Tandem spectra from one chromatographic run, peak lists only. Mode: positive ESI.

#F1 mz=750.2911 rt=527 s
158.964:0.06 246.045:0.08 251.081:0.07 263.096:0.08 301.183:0.07 316.149:0.07 351.216:0.06 353.233:0.13
359.985:0.06 369.199:0.07 372.161:0.07 419.222:0.07 421.328:0.08 424.253:0.08 430.907:0.06 456.348:0.08
477.022:0.07 480.898:0.07 498.321:0.07 608.148:0.06 610.132:0.08 614.342:0.07 651.332:0.07 653.346:0.07
673.669:0.07 693.343:0.10 709.377:1.00 709.493:0.06 710.385:0.44 711.158:0.07 711.385:0.28 712.384:0.27
713.401:0.09 716.288:0.07 746.476:0.07 748.420:0.11

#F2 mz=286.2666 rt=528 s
64.890:0.02 77.951:0.02 95.093:0.01 98.105:0.02 107.088:0.02 109.097:0.02 110.097:0.02 111.119:0.02
130.136:0.02 132.925:0.02 142.995:0.02 158.112:0.02 158.155:0.02 169.006:0.02 172.935:0.01 173.016:0.02
183.111:0.02 184.887:0.02 190.012:0.01 202.899:0.02 211.015:0.02 213.101:0.02 220.745:0.03 221.041:0.02
228.018:0.02 242.245:0.01 248.897:0.01 251.229:0.02 265.185:0.02 268.296:0.01 282.351:0.02 284.017:0.01
284.296:1.00 284.716:0.01

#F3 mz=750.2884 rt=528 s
148.041:0.07 199.077:0.07 233.024:0.07 256.058:0.08 281.015:0.08 353.241:0.08 354.250:0.11 359.143:0.08
421.250:0.07 424.900:0.08 436.326:0.07 456.337:0.07 467.573:0.08 481.837:0.08 485.877:0.10 499.281:0.08
504.148:0.07 521.220:0.07 528.254:0.08 561.231:0.08 595.770:0.07 632.406:0.07 632.451:0.08 646.359:0.07
653.283:0.07 687.096:0.07 693.358:0.12 695.352:0.09 696.344:0.07 709.259:0.07 709.377:0.84 710.377:0.54
711.378:1.00 712.384:0.15 732.419:0.07 748.627:0.10

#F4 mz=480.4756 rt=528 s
84.941:0.45 96.924:0.43 105.901:0.49 137.057:1.00 159.115:0.44 182.074:0.56 188.058:0.44 225.108:0.36
226.952:0.55 256.299:0.45 266.067:0.40 267.113:0.43 281.138:0.45 298.134:0.53 309.140:0.45 313.250:0.44
319.217:0.39 323.177:0.86 326.155:0.46 343.140:0.39 347.885:0.48 353.307:0.46 355.288:0.78 379.211:0.45
403.346:0.51 410.987:0.40 412.235:0.39 413.209:0.60 414.156:0.54 414.869:0.45 421.135:0.62 437.253:0.46
438.257:0.42 478.314:0.51 478.392:0.43 478.523:0.92

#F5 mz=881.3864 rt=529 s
164.134:0.06 167.107:0.10 213.150:0.07 265.180:0.06 288.929:0.06 309.169:0.61 310.168:0.13 383.206:0.07
411.201:0.43 412.197:0.10 413.219:0.14 419.240:0.07 431.275:0.06 493.276:0.45 494.276:0.18 521.305:0.14
590.203:0.05 595.346:0.89 596.346:0.35 659.379:0.07 669.387:0.10 677.384:0.14 678.403:0.06 697.379:0.47
698.382:0.39 699.380:0.06 705.423:0.09 779.454:1.00 780.454:0.53 781.462:0.14 807.480:0.08 808.479:0.09
808.527:0.06 819.514:0.07 865.348:0.06 877.572:0.06

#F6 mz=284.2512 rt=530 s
102.109:0.98 111.006:0.98 127.072:0.76 130.125:0.78 153.125:0.81 163.938:0.72 198.185:0.72 203.989:0.67
212.025:0.70 224.257:0.72 243.902:0.80 250.891:0.85 264.191:0.70 268.302:1.00 282.289:0.81

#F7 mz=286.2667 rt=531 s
166.879:0.13 175.156:0.14 230.217:0.15 252.170:0.18 268.301:0.12 278.884:0.14 281.325:0.17 284.295:1.00
284.331:0.31

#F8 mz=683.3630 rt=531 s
111.005:0.11 121.065:0.06 122.070:0.05 123.077:0.06 137.060:0.14 149.058:0.05 149.092:0.05 149.123:0.06
151.035:0.05 152.142:0.05 153.053:0.12 155.055:0.05 175.955:0.06 183.114:0.05 184.085:0.06 187.114:0.05
188.108:0.05 198.981:0.07 206.131:0.09 207.133:0.15 211.082:0.06 217.165:0.06 235.132:0.05 238.114:0.10
239.177:0.05 262.919:0.05 269.186:0.05 351.214:0.11 352.224:0.05 353.230:1.00 353.303:0.07 354.235:0.19
355.243:0.19 370.221:0.06 419.206:0.06 425.266:0.06

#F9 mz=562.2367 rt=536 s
116.048:0.06 130.160:0.10 143.047:0.12 158.962:0.07 160.993:0.07 226.950:0.06 235.105:0.07 239.057:0.09
253.195:0.09 260.248:0.07 261.202:0.06 262.951:0.06 276.189:0.11 277.192:0.06 291.187:0.08 300.193:0.08
306.204:1.00 306.271:0.06 307.213:0.16 308.204:0.06 348.280:0.09 424.246:0.07 426.269:0.11 427.269:0.13
433.212:0.07 449.254:0.08 449.997:0.07 493.254:0.08 495.182:0.06 495.227:0.07 513.058:0.08 519.470:0.09
547.445:0.06 559.383:0.10 560.310:0.09 560.373:0.09

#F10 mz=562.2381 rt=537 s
119.982:0.07 125.019:0.10 189.050:0.12 206.087:0.07 207.017:0.08 225.164:0.07 226.948:0.07 235.136:0.08
255.172:0.07 260.194:0.08 262.036:0.07 277.100:0.07 279.244:0.10 288.926:0.12 306.205:1.00 307.205:0.20
334.133:0.06 337.181:0.07 352.232:0.08 353.241:0.08 359.247:0.07 364.190:0.09 394.240:0.07 404.088:0.07
425.276:0.07 426.267:0.18 427.255:0.12 446.185:0.08 449.238:0.07 452.259:0.08 460.219:0.09 461.207:0.07
479.291:0.08 513.136:0.07 559.143:0.08 559.402:0.07

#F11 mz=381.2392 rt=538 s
95.047:0.38 101.100:0.41 107.964:0.31 109.102:1.00 109.125:0.54 111.006:0.30 127.120:0.27 146.089:0.36
183.104:0.27 221.161:0.38 247.108:0.38 254.292:0.36 255.296:0.43 267.118:0.29 269.079:0.38 275.142:0.31
296.200:0.30 300.293:0.27 312.003:0.30 312.217:0.27 315.040:0.31 317.315:0.30 318.127:0.30 332.864:0.30
355.200:0.29 356.277:0.30 358.086:0.29 359.258:0.30 365.323:0.35 369.705:0.33 375.074:0.33 378.307:0.43
378.778:0.37 379.280:0.28 379.318:0.22

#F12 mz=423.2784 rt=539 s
101.106:0.45 124.045:0.43 153.056:1.00 163.112:0.71 166.831:0.52 180.109:0.41 195.064:0.39 197.073:0.38
223.093:0.41 225.103:0.37 226.950:0.57 235.151:0.39 236.211:0.40 237.114:0.96 239.128:0.41 252.168:0.41
253.139:0.46 263.165:0.39 265.150:0.44 275.166:0.45 288.924:0.72 338.696:0.59 338.780:0.49 353.227:0.49
354.231:0.41 355.254:0.38 369.202:0.52 375.268:0.38 378.284:0.47 385.193:0.45 388.285:0.55 404.169:0.40
419.208:0.38 419.388:0.38 421.237:0.48 421.318:0.67

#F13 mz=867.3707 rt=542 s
147.115:0.54 197.135:0.54 226.952:0.71 235.101:0.60 243.104:0.49 254.139:0.45 275.095:0.51 300.072:0.53
310.194:0.46 321.097:0.46 327.980:0.47 355.232:0.46 363.163:0.52 394.874:0.75 397.201:0.61 428.353:0.57
428.876:0.54 430.897:0.47 444.805:0.47 500.028:0.49 501.257:0.51 523.312:0.46 532.599:0.47 537.381:0.55
558.895:0.49 560.227:0.46 565.657:0.55 594.338:0.45 661.303:0.54 683.351:0.64 685.374:0.55 692.417:0.46
740.357:0.47 765.435:0.92 843.211:0.47 865.485:1.00

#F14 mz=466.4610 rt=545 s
111.115:0.36 125.023:0.37 125.054:0.60 128.952:0.39 133.999:0.39 137.127:0.59 155.963:0.40 157.038:0.42
179.102:0.43 181.087:0.91 183.096:0.75 193.119:0.47 194.122:0.46 197.068:0.49 208.109:0.36 210.109:0.38
211.108:0.40 229.982:0.44 239.156:0.79 249.155:0.42 249.180:0.37 251.131:0.44 253.116:0.63 258.155:0.43
267.128:0.44 333.281:0.39 353.189:1.00 355.240:0.44 359.808:0.40 384.107:0.37 400.813:0.40 423.323:0.48
425.355:0.57 451.039:0.49 463.306:0.57 464.375:0.65

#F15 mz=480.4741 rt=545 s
95.008:0.34 107.015:0.38 123.020:0.39 123.040:0.37 135.061:0.37 138.030:0.36 140.070:0.35 153.053:0.34
155.990:0.34 162.938:0.41 167.069:0.39 168.065:1.00 187.146:0.37 189.048:0.35 197.060:0.40 205.137:0.47
207.138:0.42 208.123:0.42 221.162:0.35 224.101:0.45 225.107:0.38 225.152:0.40 233.231:0.38 237.109:0.75
244.288:0.34 256.849:0.35 267.127:0.38 269.126:0.37 319.217:0.36 339.183:0.46 342.131:0.39 398.172:0.35
404.911:0.34 431.391:0.43 477.375:0.50 478.354:0.44

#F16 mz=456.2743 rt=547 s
55.033:0.46 107.046:0.40 111.005:0.43 137.057:0.44 139.077:0.39 140.956:0.31 148.073:0.51 154.060:0.47
158.967:0.33 159.037:0.34 191.091:0.44 194.127:0.32 236.157:0.42 239.126:0.34 249.163:0.37 257.018:0.32
287.095:0.43 293.209:0.43 295.211:0.35 319.932:0.34 321.189:0.38 339.221:0.35 342.196:0.33 352.103:0.39
354.242:0.39 356.251:0.55 385.230:0.34 395.919:0.32 412.324:0.32 413.326:0.39 424.326:0.40 427.338:0.37
435.366:0.43 453.350:1.00 454.350:0.58 456.269:0.76

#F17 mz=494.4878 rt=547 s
109.029:0.38 109.108:0.30 141.051:0.33 153.049:0.34 157.825:0.36 178.089:0.34 193.966:0.38 209.074:0.38
239.161:0.79 242.281:0.32 252.169:0.31 265.250:0.33 270.315:0.28 288.924:1.00 344.287:0.33 350.708:0.37
355.213:0.33 355.828:0.32 398.906:0.30 402.866:0.33 428.130:0.33 437.491:0.35 438.332:0.38 456.128:0.33
476.344:0.50 483.253:0.32 492.364:0.31 492.537:0.32

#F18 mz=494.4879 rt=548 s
115.110:0.38 116.148:0.32 153.054:0.44 165.064:0.46 168.063:0.48 174.094:0.50 226.950:0.33 234.153:0.51
239.100:0.32 239.165:0.48 251.194:0.36 288.921:0.36 292.928:0.43 294.938:0.41 307.111:0.42 319.221:0.34
322.972:0.35 333.242:0.32 349.160:0.32 357.152:0.39 362.948:0.39 378.260:0.40 379.270:0.34 381.300:0.32
383.202:0.39 411.194:0.48 440.999:0.39 455.140:0.43 492.546:1.00

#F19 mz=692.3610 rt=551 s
158.977:0.67 163.147:0.78 183.106:0.79 219.102:0.83 226.947:0.95 237.107:0.60 284.818:0.64 286.106:0.64
303.884:0.62 305.210:0.64 312.055:0.81 313.150:0.71 316.200:0.83 323.009:0.69 326.153:1.00 327.142:0.81
331.193:0.64 350.892:0.69 352.882:0.62 354.930:0.62 355.245:0.67 356.254:0.71 357.255:0.78 424.889:0.69
433.233:0.69 443.285:0.78 510.335:0.66 558.860:0.67 561.113:0.85 579.300:0.79 579.818:0.78 654.787:0.69
661.388:0.93 671.502:0.66 681.484:0.76 689.365:0.88

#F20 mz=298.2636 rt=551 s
102.089:0.06 116.108:0.05 129.165:0.05 135.080:0.06 182.894:0.04 184.887:0.09 192.973:0.04 232.858:0.04
239.248:0.06 252.888:0.05 255.016:0.04 256.263:1.00 257.173:0.04 257.269:0.28 258.272:0.04 261.222:0.05
265.147:0.06 270.973:0.06 274.275:0.05 282.178:0.04 289.072:0.06

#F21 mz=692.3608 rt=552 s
153.051:0.62 158.962:0.62 200.159:0.48 208.057:0.68 226.060:0.51 226.955:0.62 243.943:0.49 277.178:0.50
293.190:0.65 316.121:0.52 341.921:0.65 352.907:0.55 357.248:1.00 366.132:0.48 367.195:0.55 382.295:0.48
385.230:0.58 416.867:0.50 420.873:0.58 435.181:0.57 435.264:0.58 456.338:0.54 486.303:0.52 488.359:0.50
492.886:0.59 523.322:0.63 546.978:0.48 557.289:0.50 559.329:0.55 580.416:0.63 596.306:0.65 599.181:0.50
626.805:0.49 654.959:0.57 674.501:0.58 689.429:0.86

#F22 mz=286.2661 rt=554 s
73.899:0.07 95.085:0.09 99.115:0.08 121.103:0.16 132.988:0.07 160.040:0.07 175.085:0.08 194.141:0.06
202.886:0.08 216.928:0.07 220.930:0.06 224.165:0.07 231.030:0.09 243.235:0.08 253.198:0.08 254.165:0.07
268.303:0.08 280.855:0.07 284.187:0.07 284.295:1.00 284.344:0.07

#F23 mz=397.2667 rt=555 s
171.028:0.66 174.016:0.57 181.082:0.65 182.085:0.61 183.099:0.90 199.094:0.66 201.161:0.62 239.097:0.86
239.164:1.00 240.126:0.47 254.270:0.45 262.923:0.65 281.143:0.51 293.229:0.71 354.192:0.53 355.298:0.49
357.147:0.71 370.169:0.66 395.220:0.49

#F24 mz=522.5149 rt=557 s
137.137:0.65 153.058:0.65 193.217:0.54 194.086:0.79 197.081:0.65 212.041:0.60 223.037:0.52 237.111:0.52
237.135:0.58 253.139:0.53 268.307:0.49 270.312:1.00 283.172:0.51 291.193:0.55 298.314:0.53 319.876:0.55
320.870:0.56 325.173:0.66 333.203:0.53 341.176:0.49 349.243:0.48 354.986:0.49 390.204:0.48 409.921:0.48
424.480:0.53 430.917:0.52 434.975:0.53 453.375:0.65 454.352:0.48 455.362:0.53 485.261:0.51 486.428:0.51
503.405:0.53 509.720:0.51 519.319:0.52 520.302:0.52

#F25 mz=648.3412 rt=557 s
133.988:0.97 147.114:0.76 164.030:0.75 208.104:0.73 209.118:0.68 226.953:0.93 235.129:0.71 249.099:0.78
253.056:0.73 253.164:0.66 266.160:0.68 270.102:0.66 285.156:1.00 291.113:0.70 303.118:0.70 319.158:0.80
342.313:0.64 347.108:0.78 347.184:0.75 362.937:0.68 363.928:0.92 389.222:0.70 409.933:0.68 431.223:0.75
441.285:0.92 442.264:0.75 453.161:0.70 480.547:0.73 512.356:0.71 514.236:0.97 541.326:0.80 544.335:0.68
584.323:0.86 590.370:0.75 612.393:0.68 628.452:0.70

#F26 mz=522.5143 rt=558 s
105.072:0.24 123.075:0.23 169.051:0.26 182.079:0.27 206.125:0.29 213.126:0.22 223.088:0.22 230.049:0.22
237.108:0.23 239.088:0.23 242.132:0.22 270.317:0.26 273.110:0.30 292.902:0.23 314.112:0.22 320.865:0.24
347.297:0.31 369.381:0.28 392.022:0.24 393.268:0.25 403.244:0.24 409.321:0.45 431.053:0.21 436.715:0.30
438.139:0.25 440.257:0.23 453.353:0.26 453.813:0.22 455.336:0.29 459.422:0.31 460.382:0.23 488.277:0.26
519.573:0.26 520.582:1.00

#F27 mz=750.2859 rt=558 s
158.960:0.02 215.094:0.03 226.953:0.07 271.855:0.03 301.208:0.03 306.937:0.03 324.147:0.03 345.068:0.03
357.224:0.03 362.916:0.03 367.284:0.03 384.307:0.03 420.353:0.03 422.117:0.03 427.042:0.03 475.391:0.03
476.082:0.05 503.155:0.03 521.223:0.04 533.171:0.03 552.668:0.03 617.020:0.03 654.321:0.03 654.742:0.03
655.343:0.03 693.351:0.06 695.348:0.03 709.380:1.00 710.019:0.03 710.380:0.52 711.382:0.52 711.575:0.04
712.385:0.30 713.083:0.03 713.387:0.07 746.839:0.03

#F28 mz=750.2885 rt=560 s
158.962:0.03 165.054:0.02 223.100:0.02 226.948:0.02 254.102:0.02 256.263:0.02 263.120:0.02 288.919:0.03
330.896:0.02 341.212:0.02 374.361:0.02 386.252:0.02 386.909:0.02 390.180:0.02 393.316:0.02 495.046:0.02
523.231:0.02 536.286:0.02 546.226:0.02 570.868:0.02 589.408:0.03 653.312:0.03 693.341:0.05 694.357:0.04
695.341:0.03 709.381:1.00 709.476:0.04 709.535:0.02 709.605:0.02 710.384:0.60 710.566:0.02 711.379:0.46
712.381:0.25 713.383:0.04 714.103:0.02 747.472:0.04

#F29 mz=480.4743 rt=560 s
99.077:0.30 123.042:0.32 140.070:0.35 149.095:0.29 166.057:0.32 170.053:0.27 177.087:0.28 207.106:0.34
209.112:0.29 223.132:0.34 225.110:0.31 227.953:0.26 228.271:0.29 237.110:0.33 239.125:0.46 252.882:0.28
253.138:0.31 256.320:0.36 257.159:0.27 257.309:0.29 262.194:0.37 280.193:0.36 283.154:0.28 353.192:0.26
366.899:0.36 367.192:0.27 369.193:0.29 396.800:0.28 409.325:1.00 410.334:0.30 439.317:0.36 439.852:0.32
440.315:0.33 441.293:0.48 477.394:0.27 478.237:0.32

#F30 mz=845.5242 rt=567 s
138.091:0.19 158.964:0.08 182.080:0.60 183.080:0.09 200.089:0.09 221.148:0.19 226.949:0.16 236.165:0.43
237.135:0.09 240.147:0.08 255.219:0.08 264.147:0.08 278.174:0.09 294.934:0.08 310.696:0.09 335.251:0.08
336.257:0.13 395.322:0.10 430.373:0.09 431.362:0.10 434.073:0.11 434.324:1.00 434.402:0.09 435.331:0.64
436.332:0.12 440.966:0.08 450.828:0.08 464.356:0.08 469.219:0.08 515.120:0.08 522.217:0.08 524.338:0.08
641.019:0.08 776.815:0.08 800.752:0.08 824.538:0.08

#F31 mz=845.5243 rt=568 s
83.035:0.07 137.079:0.20 138.091:0.05 164.010:0.06 166.050:0.06 169.072:0.09 182.080:0.58 209.038:0.06
217.086:0.05 221.156:0.06 226.954:0.06 236.163:0.11 253.148:0.07 292.190:0.05 318.245:0.05 323.821:0.07
335.255:0.08 336.256:0.14 337.251:0.05 367.246:0.07 376.008:0.06 395.395:0.06 399.256:0.11 430.359:0.05
434.325:1.00 435.330:0.31 435.523:0.06 436.338:0.16 464.426:0.05 465.216:0.06 471.184:0.05 545.297:0.06
557.821:0.05 674.400:0.08 826.862:0.07 843.603:0.05

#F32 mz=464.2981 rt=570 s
57.079:0.18 63.944:0.11 121.108:0.17 122.069:0.11 125.022:0.12 137.055:0.11 160.089:0.10 186.893:0.15
195.042:0.12 220.930:0.11 226.953:0.12 228.125:0.11 237.110:0.14 239.209:0.11 242.215:0.88 242.280:0.14
243.219:0.34 250.184:0.12 251.107:0.11 270.244:1.00 271.247:0.25 298.275:0.16 301.869:0.12 348.292:0.11
350.226:0.11 353.192:0.11 387.301:0.12 401.297:0.11 406.187:0.13 421.934:0.11 423.031:0.10 423.325:0.19
424.870:0.12 438.835:0.10 461.331:0.10 462.424:0.12

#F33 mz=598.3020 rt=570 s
149.903:0.62 196.096:0.64 223.097:0.44 226.947:0.41 235.140:0.49 243.217:0.63 277.190:0.51 288.204:0.46
312.162:0.51 320.865:0.41 324.725:0.61 325.166:0.45 335.191:0.48 339.084:0.52 392.208:0.48 419.241:0.48
437.265:0.59 539.744:0.46 553.731:0.49 587.449:0.82 595.323:0.36 595.388:0.34 595.540:0.40 595.929:1.00
596.323:0.49 596.392:0.56

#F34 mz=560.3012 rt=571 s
114.091:0.70 140.035:0.65 159.963:0.86 181.106:0.56 197.128:0.79 226.963:1.00 231.173:0.62 238.145:0.83
238.216:0.59 249.143:0.80 267.174:0.61 273.113:0.61 288.931:0.80 297.206:0.73 336.188:0.58 341.206:0.61
353.803:0.58 363.181:0.59 363.940:0.58 378.099:0.71 381.181:0.68 383.001:0.61 395.114:0.64 400.329:0.58
404.256:0.70 424.883:0.70 429.196:0.61 430.232:0.56 461.284:0.62 469.928:0.89 487.447:0.61 519.843:0.77
524.345:0.62 524.377:0.70 558.339:0.76 558.554:0.67

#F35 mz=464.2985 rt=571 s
148.954:0.12 153.055:0.10 177.122:0.11 181.092:0.12 193.048:0.10 198.194:0.12 199.055:0.10 204.960:0.10
207.106:0.14 237.120:0.11 238.117:0.11 239.147:0.10 242.209:1.00 242.287:0.11 243.212:0.23 251.085:0.12
253.150:0.10 257.804:0.10 263.159:0.10 264.131:0.09 270.242:0.55 271.249:0.41 290.207:0.10 298.276:0.59
300.332:0.09 314.842:0.09 327.794:0.11 367.165:0.10 398.908:0.12 400.157:0.11 405.321:0.09 423.324:0.19
424.316:0.10 429.282:0.09 449.377:0.09 461.386:0.10

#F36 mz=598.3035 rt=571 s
138.028:0.40 158.962:0.34 208.115:0.35 226.953:1.00 240.265:0.35 258.111:0.35 271.248:0.32 314.747:0.37
327.769:0.33 343.134:0.29 362.926:0.28 365.193:0.29 380.268:0.32 389.351:0.32 404.252:0.36 413.187:0.40
429.274:0.35 463.886:0.29 464.366:0.53 467.291:0.28 467.355:0.36 481.232:0.29 502.311:0.29 525.283:0.27
544.325:0.28 553.693:0.31 579.765:0.28 587.402:0.29 588.442:0.42 591.811:0.28 595.348:0.34 595.399:0.28
595.920:0.35 596.662:0.27

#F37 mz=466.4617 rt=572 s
138.063:0.09 139.033:0.05 153.037:0.07 158.962:0.06 180.060:0.06 181.085:0.06 191.180:0.06 222.119:0.06
226.952:0.05 238.906:0.06 239.127:0.06 242.212:0.29 242.283:0.11 243.219:0.06 243.297:0.07 252.097:0.05
253.145:0.05 255.108:0.05 255.247:0.05 258.126:0.07 262.918:0.07 270.244:0.12 295.170:0.05 298.274:0.31
299.249:0.07 299.281:0.05 311.099:0.06 323.813:0.07 333.238:0.05 385.195:0.05 414.801:0.05 424.331:0.06
441.347:0.07 463.350:0.07 464.371:1.00 464.434:0.07

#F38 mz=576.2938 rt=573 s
141.018:0.47 148.087:0.66 158.967:0.42 188.105:0.46 226.959:0.80 237.174:0.65 237.257:0.58 239.131:0.53
362.175:0.40 362.247:0.42 372.167:0.46 387.241:0.42 389.231:0.42 390.824:0.42 402.137:0.41 414.238:0.42
417.371:0.40 437.200:0.45 439.155:0.45 440.197:0.66 464.377:0.65 466.872:0.42 507.152:0.98 513.653:0.46
529.944:0.43 532.806:0.45 536.584:0.44 540.838:0.45 565.388:0.45 565.899:0.42 566.397:0.43 573.359:0.45
573.458:1.00 573.916:0.51 574.456:0.87 574.553:0.40

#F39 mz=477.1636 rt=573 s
137.055:0.33 141.065:0.38 204.951:0.40 222.995:0.40 223.090:0.32 228.268:0.35 230.927:0.35 256.158:0.39
256.300:0.32 282.913:0.33 293.200:0.32 299.290:0.44 322.207:0.45 334.297:0.26 343.133:0.38 350.288:0.38
355.304:0.39 367.359:0.46 368.363:0.35 371.164:0.37 374.969:0.33 395.318:0.44 407.189:0.42 410.327:0.38
435.119:0.43 436.290:0.33 454.337:0.41 470.793:0.34 474.371:0.39 474.807:0.46 475.228:0.79 475.315:1.00

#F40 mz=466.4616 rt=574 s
137.027:0.10 153.057:0.08 155.003:0.09 170.926:0.09 175.963:0.08 179.071:0.12 181.087:0.14 183.097:0.11
214.182:0.28 215.190:0.08 237.107:0.09 242.213:0.14 243.226:0.09 253.144:0.08 270.245:0.11 273.030:0.11
298.269:0.19 319.139:0.08 335.286:0.10 345.271:0.08 351.160:0.08 355.117:0.10 355.207:0.12 357.163:0.09
367.313:0.16 368.325:0.13 369.318:0.08 389.260:0.08 418.742:0.09 418.885:0.09 423.319:0.10 429.293:0.09
449.216:0.09 463.767:0.09 464.296:0.09 464.371:1.00

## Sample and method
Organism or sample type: Cyanobacteria
Acquired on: maXis
Preparation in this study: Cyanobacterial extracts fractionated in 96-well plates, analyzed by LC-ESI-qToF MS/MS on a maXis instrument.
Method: LC-ESI-qToF MS/MS, maXis
Project: Cyanobacteria
Repository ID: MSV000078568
